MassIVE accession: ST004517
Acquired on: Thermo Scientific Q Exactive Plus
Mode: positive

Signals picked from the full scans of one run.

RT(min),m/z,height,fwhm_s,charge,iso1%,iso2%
11.94,641.0109,8.5e5,6,3,127,-
11.94,639.6107,7.3e5,3,-,-,-
11.94,685.3726,7.1e5,3,-,-,-
11.94,776.3964,5.6e5,6,2,79,-
11.94,628.3532,5.3e5,6,2,92,-
11.95,582.3112,7.9e5,3,3,86,-
11.95,655.6883,7.8e5,6,3,160,-
11.95,611.9968,7.3e5,5,3,147,-
11.95,729.3987,6.5e5,5,-,-,-
11.97,343.2953,1.8e6,3,-,-,-
11.97,626.3372,9.8e5,5,3,95,-
11.97,670.3627,8.7e5,6,3,84,-
11.97,596.9858,8.3e5,4,3,95,-
11.97,617.3476,6.8e5,7,-,-,-
11.98,97.4246,3.5e6,3,-,-,-
11.98,630.9974,1.6e6,3,-,-,-
11.98,514.3582,1.4e6,8,-,-,-
11.98,645.6732,1.3e6,4,-,-,-
11.98,632.4579,8.2e5,3,-,-,-
11.98,694.6435,8.2e5,6,-,-,-
11.98,600.3169,7.8e5,5,-,-,-
11.98,606.8417,7.7e5,5,-,-,-
11.98,694.4002,7.5e5,9,-,-,-
11.98,601.6461,7.0e5,4,-,-,-
11.98,618.3615,5.9e5,16,-,-,-
11.98,101.0596,5.5e5,8,-,-,-
11.99,355.2625,2.5e6,5,-,-,-
11.99,676.4833,1.1e6,3,-,-,-
11.99,440.2847,9.5e5,4,-,-,-
11.99,685.0393,7.6e5,8,-,-,-
12.01,391.2840,4.3e6,4,1,28,-
12.02,378.3208,6.2e5,2,-,-,-
12.03,338.2168,2.1e6,4,-,-,-
12.03,110.5216,9.5e5,9,-,-,-
12.03,687.3910,6.2e5,4,-,-,-
12.03,764.5350,5.3e5,4,-,-,-
12.04,370.2044,1.8e6,2,-,-,-
12.04,302.2687,1.1e6,2,-,-,-
12.04,384.3082,1.1e6,2,-,-,-
12.04,457.3232,7.0e5,4,-,-,-
